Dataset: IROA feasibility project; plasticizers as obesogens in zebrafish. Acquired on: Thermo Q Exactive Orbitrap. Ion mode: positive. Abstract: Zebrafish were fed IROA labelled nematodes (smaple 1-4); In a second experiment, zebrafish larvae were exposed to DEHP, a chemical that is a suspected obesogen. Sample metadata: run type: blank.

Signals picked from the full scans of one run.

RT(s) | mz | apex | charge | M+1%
452 | 344.226 | 2.5e5 | 1 | 14
455 | 122.547 | 1.1e6 | - | -
455 | 194.175 | 1.5e5 | - | -
455 | 171.099 | 1.5e6 | 1 | 8
456 | 70.012 | 9.7e5 | - | -
456 | 149.117 | 8.7e5 | - | -
457 | 89.507 | 2.0e5 | - | -
459 | 156.042 | 3.2e5 | - | -
463 | 388.252 | 1.9e5 | 1 | 20
467 | 74.060 | 1.5e5 | - | -
469 | 70.012 | 9.9e5 | - | -
471 | 89.507 | 1.9e5 | - | -
472 | 158.096 | 3.4e5 | 1 | 13
472 | 432.280 | 1.4e5 | 1 | 21
472 | 130.159 | 7.6e5 | 1 | 7
472 | 82.022 | 1.6e5 | - | -
473 | 89.507 | 2.1e5 | - | -
475 | 82.022 | 1.5e5 | - | -
479 | 216.138 | 5.2e5 | 1 | 14
480 | 114.073 | 1.9e5 | - | -
482 | 155.118 | 3.8e5 | 1 | 9
487 | 171.992 | 4.3e5 | - | -
489 | 89.507 | 2.2e5 | - | -
489 | 149.023 | 1.7e5 | - | -
490 | 90.526 | 1.7e7 | - | -
490 | 70.012 | 1.0e6 | - | -
490 | 92.522 | 4.5e5 | - | -
490 | 89.507 | 2.2e5 | - | -
491 | 70.012 | 9.7e5 | - | -
500 | 70.012 | 1.0e6 | - | -
500 | 199.987 | 2.5e5 | - | -
502 | 137.132 | 1.6e5 | - | -
504 | 209.115 | 1.9e5 | - | -
504 | 70.012 | 1.0e6 | - | -
505 | 89.507 | 2.2e5 | - | -
506 | 89.507 | 2.0e5 | - | -
506 | 273.167 | 1.6e5 | - | -
508 | 89.507 | 2.0e5 | - | -
508 | 109.101 | 1.5e5 | 1 | 9
510 | 82.022 | 2.1e5 | - | -
514 | 89.507 | 2.1e5 | - | -
515 | 157.085 | 2.1e5 | 1 | 10
515 | 148.052 | 1.6e5 | - | -
517 | 91.027 | 1.1e6 | - | -
517 | 89.507 | 2.3e5 | - | -
517 | 91.024 | 2.1e5 | - | -
518 | 82.022 | 1.9e5 | - | -
521 | 149.045 | 3.8e5 | - | -
521 | 190.071 | 2.1e5 | - | -
521 | 89.507 | 1.9e5 | - | -
521 | 167.055 | 2.6e5 | - | -
523 | 89.507 | 2.1e5 | - | -
523 | 167.083 | 2.8e6 | 1 | 6
523 | 189.065 | 4.6e5 | - | -
523 | 111.020 | 8.0e5 | - | -
523 | 139.052 | 1.6e5 | - | -
524 | 363.237 | 1.9e5 | 1 | 19
525 | 89.507 | 2.0e5 | - | -
525 | 82.022 | 2.0e5 | - | -
526 | 100.029 | 1.7e5 | - | -
527 | 185.115 | 7.4e6 | 1 | 8
527 | 99.531 | 5.1e6 | - | -
527 | 79.018 | 7.2e5 | - | -
527 | 100.033 | 3.6e5 | - | -
527 | 208.190 | 3.2e5 | 1 | 12
527 | 130.562 | 2.4e5 | - | -
528 | 163.132 | 7.7e6 | 1 | 9
528 | 107.070 | 9.3e5 | 1 | 5
528 | 180.159 | 8.7e5 | 1 | 9
528 | 89.060 | 2.9e5 | 1 | 4
528 | 194.175 | 1.5e5 | 1 | 11
528 | 142.070 | 1.9e5 | - | -
529 | 70.012 | 9.5e5 | - | -
529 | 97.991 | 1.7e5 | - | -
532 | 82.022 | 1.9e5 | - | -
533 | 89.507 | 2.0e5 | - | -
534 | 70.012 | 1.0e6 | - | -
536 | 239.088 | 4.1e5 | 1 | 12
537 | 217.107 | 1.9e5 | 1 | 12
537 | 81.521 | 3.3e6 | - | -
537 | 253.177 | 1.6e5 | 1 | 13
538 | 82.022 | 2.0e5 | - | -
538 | 309.226 | 1.5e5 | 1 | 17
540 | 89.507 | 2.1e5 | - | -
542 | 82.022 | 1.9e5 | - | -
543 | 207.158 | 3.1e5 | 1 | 11
543 | 82.022 | 1.9e5 | - | -
543 | 229.141 | 1.7e5 | - | -
543 | 153.054 | 1.6e5 | - | -
543 | 89.507 | 2.0e5 | - | -
544 | 81.521 | 3.2e6 | 1 | 0
545 | 89.507 | 2.1e5 | - | -
547 | 82.022 | 2.0e5 | - | -
550 | 70.012 | 1.0e6 | - | -
550 | 88.076 | 1.5e5 | - | -
551 | 82.022 | 1.9e5 | - | -
552 | 177.127 | 2.0e5 | 1 | 13
553 | 81.521 | 3.6e6 | - | -
553 | 110.020 | 1.5e6 | - | -
553 | 82.022 | 2.0e5 | - | -
554 | 171.101 | 6.2e5 | 1 | 10
554 | 155.059 | 4.5e5 | 2 | 14
554 | 189.112 | 3.6e5 | 1 | 10
554 | 143.551 | 2.0e5 | - | -
554 | 125.096 | 1.7e5 | - | -
555 | 82.022 | 2.0e5 | - | -
557 | 89.507 | 1.9e5 | - | -
558 | 82.022 | 2.2e5 | - | -
560 | 81.521 | 3.3e6 | - | -
561 | 183.078 | 3.5e5 | 1 | 6
562 | 79.018 | 6.0e5 | - | -
562 | 73.065 | 2.4e5 | - | -
562 | 110.522 | 1.5e5 | - | -
562 | 213.109 | 3.7e6 | 1 | 9
562 | 191.128 | 3.5e6 | 1 | 11
562 | 101.060 | 1.5e6 | - | -
562 | 208.155 | 7.3e5 | 1 | 10
562 | 131.106 | 5.8e5 | 1 | 7
562 | 236.185 | 2.7e5 | 1 | 12
564 | 89.507 | 1.9e5 | - | -
564 | 81.521 | 3.3e6 | - | -
565 | 251.162 | 1.9e5 | 1 | 15
566 | 167.012 | 1.6e6 | - | -
566 | 89.507 | 1.9e5 | - | -
566 | 70.012 | 9.4e5 | - | -
567 | 81.520 | 3.3e6 | - | -
569 | 89.507 | 2.0e5 | - | -
570 | 82.022 | 1.8e5 | - | -
571 | 82.022 | 2.0e5 | - | -
573 | 81.521 | 3.2e6 | - | -
573 | 82.022 | 2.0e5 | - | -
574 | 82.022 | 1.9e5 | - | -
575 | 81.521 | 3.3e6 | - | -
575 | 70.012 | 9.4e5 | - | -
577 | 218.211 | 9.7e5 | 1 | 14
577 | 89.507 | 2.1e5 | - | -
577 | 81.521 | 3.2e6 | - | -
579 | 82.022 | 2.1e5 | - | -
579 | 81.521 | 3.3e6 | - | -
581 | 185.023 | 1.8e5 | - | -
581 | 79.018 | 5.3e5 | - | -
582 | 89.507 | 2.0e5 | - | -
582 | 81.521 | 3.2e6 | - | -
583 | 81.521 | 3.4e6 | - | -
583 | 89.507 | 1.9e5 | - | -
583 | 233.174 | 1.8e5 | 1 | 15
584 | 255.156 | 1.5e5 | 1 | 15
585 | 89.507 | 1.9e5 | - | -
587 | 81.521 | 3.4e6 | - | -
587 | 233.078 | 3.8e5 | 1 | 13
588 | 102.532 | 2.3e5 | - | -
588 | 82.022 | 2.1e5 | - | -
588 | 89.507 | 2.1e5 | - | -
591 | 82.022 | 2.0e5 | - | -
592 | 81.521 | 3.5e6 | - | -
592 | 203.127 | 1.5e5 | 1 | 11
593 | 94.045 | 7.3e5 | - | -
594 | 81.521 | 3.4e6 | - | -
594 | 70.012 | 8.9e5 | - | -
595 | 79.018 | 4.9e5 | - | -
597 | 102.034 | 1.8e7 | 1 | 0
597 | 89.507 | 2.0e5 | - | -
597 | 81.520 | 3.5e6 | - | -
597 | 102.535 | 1.6e6 | - | -
597 | 82.022 | 2.2e5 | - | -
598 | 139.018 | 1.6e5 | - | -
598 | 81.521 | 3.1e6 | - | -
598 | 223.169 | 2.5e5 | 1 | 18
598 | 263.161 | 1.9e5 | 1 | 19
600 | 88.023 | 2.2e5 | - | -
600 | 89.507 | 1.9e5 | - | -
600 | 104.030 | 4.9e5 | - | -
601 | 191.104 | 2.6e5 | - | -
601 | 112.018 | 3.1e5 | - | -
603 | 169.122 | 1.6e5 | - | -
605 | 81.521 | 3.2e6 | - | -
605 | 263.162 | 1.8e5 | 1 | 23
605 | 223.169 | 1.6e5 | 1 | 14
606 | 79.018 | 4.8e5 | - | -
606 | 82.022 | 2.0e5 | - | -
607 | 377.185 | 2.0e5 | 1 | 27
608 | 122.547 | 1.2e6 | - | -
611 | 89.507 | 1.8e5 | - | -
612 | 191.164 | 2.3e5 | 1 | 11
612 | 81.521 | 3.1e6 | - | -
612 | 70.012 | 7.8e5 | - | -
612 | 213.146 | 2.9e5 | 1 | 13
612 | 82.022 | 1.9e5 | - | -
614 | 81.521 | 3.0e6 | - | -
618 | 81.521 | 3.1e6 | - | -
618 | 70.012 | 8.1e5 | - | -
621 | 89.507 | 1.8e5 | - | -
622 | 82.022 | 1.9e5 | - | -
623 | 82.022 | 1.8e5 | - | -
624 | 88.023 | 2.0e5 | - | -
625 | 89.507 | 1.7e5 | - | -
625 | 291.216 | 1.6e5 | 1 | 17
629 | 88.023 | 1.7e5 | - | -
629 | 427.265 | 4.0e5 | 1 | 23
629 | 405.285 | 2.1e5 | 1 | 19
630 | 81.520 | 2.9e6 | - | -
630 | 88.023 | 1.9e5 | - | -
631 | 155.106 | 2.3e5 | 1 | 10
631 | 82.022 | 1.9e5 | - | -
631 | 89.507 | 1.6e5 | - | -
634 | 89.507 | 1.6e5 | - | -
635 | 244.190 | 3.4e5 | 1 | 14
635 | 226.179 | 1.5e5 | 1 | 19
636 | 387.274 | 1.7e5 | 1 | 22
636 | 427.264 | 6.9e5 | 1 | 22
637 | 82.022 | 1.9e5 | - | -
638 | 88.023 | 1.8e5 | - | -
638 | 79.018 | 3.8e5 | - | -
639 | 227.164 | 6.4e5 | 1 | 14
641 | 81.521 | 2.9e6 | - | -
641 | 82.022 | 2.0e5 | - | -
642 | 89.507 | 1.5e5 | - | -
642 | 70.012 | 6.9e5 | - | -
645 | 88.076 | 1.7e5 | - | -
646 | 82.022 | 1.8e5 | - | -
647 | 88.023 | 1.8e5 | - | -
648 | 81.521 | 2.8e6 | - | -
649 | 89.507 | 1.5e5 | - | -
650 | 82.022 | 1.7e5 | - | -
655 | 82.022 | 1.6e5 | - | -
656 | 261.109 | 1.7e5 | 1 | 16
657 | 82.022 | 1.5e5 | - | -
658 | 246.242 | 2.8e6 | 1 | 14
658 | 331.248 | 1.3e6 | 1 | 19
658 | 295.227 | 7.7e5 | 1 | 20
658 | 268.225 | 3.4e5 | 1 | 16
658 | 205.614 | 3.2e5 | 2 | 21
658 | 353.228 | 3.1e5 | 1 | 18
658 | 313.236 | 2.5e5 | 1 | 20
658 | 88.023 | 1.7e5 | - | -
658 | 226.127 | 1.7e5 | 2 | 28
660 | 89.507 | 1.5e5 | - | -
660 | 202.216 | 3.4e5 | 1 | 13
662 | 82.022 | 1.7e5 | - | -
663 | 261.109 | 2.9e5 | 1 | 14
664 | 89.507 | 1.4e5 | - | -
665 | 331.248 | 1.8e6 | 1 | 20
665 | 313.236 | 3.5e5 | 1 | 20
665 | 353.228 | 3.2e5 | 1 | 21
665 | 205.614 | 3.1e5 | 2 | 29
665 | 295.227 | 2.5e5 | 1 | 21
665 | 226.128 | 1.7e5 | 2 | 27
666 | 405.285 | 2.1e5 | 1 | 23
666 | 427.264 | 5.3e5 | 1 | 22
667 | 195.174 | 3.2e5 | 1 | 14
667 | 235.166 | 3.0e5 | 1 | 18
667 | 177.164 | 1.7e5 | 1 | 14
668 | 81.521 | 2.4e6 | - | -
668 | 82.022 | 1.5e5 | - | -
669 | 163.111 | 1.9e5 | 1 | 13
670 | 81.521 | 2.5e6 | - | -
670 | 223.063 | 4.6e5 | - | -
670 | 181.041 | 2.3e5 | 2 | 22
670 | 82.022 | 1.5e5 | - | -
672 | 172.169 | 3.3e5 | 1 | 13
673 | 79.018 | 3.0e5 | - | -
676 | 74.060 | 3.4e5 | 1 | 5
677 | 237.145 | 3.8e5 | 1 | 12
677 | 215.163 | 3.4e5 | 1 | 14
677 | 197.153 | 1.4e5 | 1 | 15
679 | 79.018 | 3.1e5 | - | -
679 | 82.022 | 1.4e5 | - | -
680 | 82.022 | 1.5e5 | - | -
682 | 158.154 | 5.4e5 | 1 | 10
683 | 250.177 | 9.9e5 | 1 | 15
683 | 228.195 | 8.6e5 | - | -
683 | 70.012 | 5.0e5 | - | -
684 | 82.022 | 1.4e5 | - | -
685 | 225.195 | 1.4e5 | 1 | 15
688 | 70.012 | 4.8e5 | - | -
690 | 424.327 | 1.8e5 | 1 | 25
690 | 82.022 | 1.4e5 | - | -
691 | 279.092 | 1.4e6 | 1 | 21
691 | 301.074 | 4.6e5 | 1 | 18
691 | 79.018 | 2.6e5 | - | -
693 | 151.075 | 1.7e5 | 1 | 11
695 | 376.200 | 3.2e5 | 1 | 25
698 | 70.012 | 4.1e5 | - | -
699 | 295.227 | 3.8e5 | 1 | 21
699 | 353.228 | 3.2e5 | - | -
701 | 331.248 | 1.4e6 | 1 | 20
701 | 140.068 | 9.5e5 | - | -
701 | 313.236 | 2.9e5 | - | -
701 | 205.614 | 2.6e5 | - | -
702 | 225.147 | 1.5e5 | 1 | 15
707 | 70.013 | 4.3e5 | - | -
714 | 214.089 | 6.2e5 | 1 | 10
715 | 79.018 | 2.3e5 | - | -
716 | 482.370 | 2.0e5 | 1 | 32
718 | 82.537 | 2.1e5 | - | -
721 | 79.018 | 2.1e5 | - | -
726 | 79.018 | 2.0e5 | - | -
727 | 277.179 | 7.8e5 | 1 | 21
728 | 262.143 | 3.2e5 | 1 | 15
728 | 203.107 | 2.2e5 | 1 | 15
731 | 311.185 | 1.4e6 | 1 | 18
731 | 333.166 | 1.7e5 | 1 | 23
732 | 209.154 | 2.6e5 | 1 | 14
734 | 111.541 | 1.8e5 | - | -
735 | 274.273 | 1.3e7 | 1 | 17
735 | 111.039 | 2.1e6 | - | -
735 | 296.254 | 1.7e6 | 1 | 18
735 | 79.018 | 2.2e5 | - | -
735 | 84.064 | 1.5e5 | - | -
737 | 79.018 | 2.1e5 | - | -
738 | 230.247 | 1.3e6 | 1 | 14
739 | 540.411 | 1.8e5 | 1 | 27
740 | 81.521 | 1.2e6 | - | -
741 | 171.138 | 2.2e5 | 1 | 10
741 | 413.288 | 1.6e5 | 1 | 23
742 | 129.127 | 4.1e5 | 1 | 9
743 | 327.006 | 2.4e5 | 1 | 11
744 | 186.221 | 1.8e5 | 1 | 13
744 | 79.018 | 2.0e5 | - | -
745 | 223.096 | 4.5e5 | 1 | 13
745 | 245.077 | 2.9e5 | 1 | 12
745 | 149.023 | 1.6e5 | 1 | 9
746 | 177.054 | 5.3e5 | 1 | 12
746 | 354.285 | 1.1e6 | 1 | 19
746 | 163.132 | 1.6e5 | 1 | 10
746 | 359.238 | 1.6e5 | 1 | 16
746 | 79.018 | 1.9e5 | - | -
748 | 79.018 | 1.7e5 | - | -
750 | 376.201 | 2.0e5 | 1 | 24
751 | 81.521 | 1.0e6 | - | -
752 | 79.018 | 1.8e5 | - | -
752 | 81.521 | 9.9e5 | - | -
754 | 79.018 | 1.7e5 | - | -
755 | 199.169 | 5.9e5 | 1 | 15
755 | 111.117 | 3.7e5 | 1 | 9
755 | 200.201 | 2.1e5 | 1 | 14
755 | 193.122 | 1.6e5 | 1 | 15
756 | 79.018 | 1.6e5 | - | -
756 | 209.154 | 4.6e5 | 1 | 15
758 | 179.106 | 6.7e5 | 1 | 12
758 | 79.018 | 1.7e5 | - | -
760 | 272.257 | 2.5e5 | 1 | 17
761 | 295.189 | 3.0e5 | 1 | 20
762 | 79.018 | 1.6e5 | - | -
766 | 81.521 | 7.8e5 | - | -
766 | 208.099 | 4.0e5 | 2 | 22
766 | 295.191 | 4.8e6 | 1 | 19
767 | 437.193 | 2.4e5 | 1 | 29
768 | 299.256 | 1.4e5 | 1 | 22
768 | 281.247 | 1.4e5 | 1 | 20
768 | 79.018 | 1.6e5 | - | -
768 | 337.074 | 6.8e5 | 1 | 26
768 | 297.081 | 2.3e5 | 1 | 26
768 | 223.063 | 2.0e5 | - | -
768 | 332.119 | 1.5e5 | 1 | 22
770 | 79.018 | 1.5e5 | - | -
772 | 227.200 | 1.6e5 | 1 | 16
772 | 249.182 | 1.4e5 | 1 | 12
773 | 79.018 | 1.5e5 | - | -
775 | 251.164 | 2.5e5 | 1 | 15
776 | 81.520 | 6.7e5 | - | -
778 | 81.521 | 6.3e5 | - | -
778 | 79.018 | 1.5e5 | - | -
778 | 299.256 | 1.0e6 | 1 | 20
778 | 258.279 | 1.6e5 | 1 | 16
778 | 219.138 | 1.6e5 | 2 | 24
778 | 281.247 | 4.6e5 | 1 | 20
778 | 339.250 | 3.0e5 | 1 | 19
778 | 317.268 | 2.3e5 | 1 | 17
779 | 255.193 | 4.6e5 | 1 | 13
779 | 233.210 | 3.0e5 | 1 | 12
780 | 81.521 | 6.2e5 | - | -
782 | 250.118 | 6.2e5 | 1 | 13
782 | 440.358 | 1.7e5 | 1 | 22
783 | 259.189 | 4.0e5 | 1 | 16
785 | 396.332 | 2.2e5 | 1 | 25
787 | 81.521 | 5.6e5 | - | -
787 | 179.106 | 3.1e5 | 1 | 13
787 | 209.154 | 5.0e5 | 1 | 14
788 | 352.304 | 2.6e5 | - | -
788 | 335.279 | 1.4e5 | 1 | 22
789 | 239.127 | 1.1e6 | 1 | 13
789 | 295.189 | 3.0e5 | 1 | 22
789 | 317.172 | 1.5e5 | 1 | 19
789 | 196.151 | 3.3e5 | - | -
790 | 197.153 | 1.7e5 | 1 | 13
790 | 308.279 | 2.2e5 | 1 | 17
791 | 313.233 | 2.3e5 | 1 | 17
791 | 291.252 | 1.9e5 | 1 | 18
793 | 183.080 | 2.0e6 | 1 | 15
794 | 81.521 | 5.1e5 | - | -
794 | 269.209 | 1.9e5 | 1 | 15
796 | 81.521 | 4.7e5 | - | -
798 | 81.521 | 4.7e5 | - | -
800 | 352.304 | 1.5e5 | 1 | 21
800 | 81.521 | 4.3e5 | - | -
804 | 81.521 | 4.4e5 | - | -
804 | 267.172 | 1.9e5 | 1 | 13
805 | 195.101 | 9.6e6 | 1 | 12
805 | 167.070 | 7.6e5 | 1 | 9
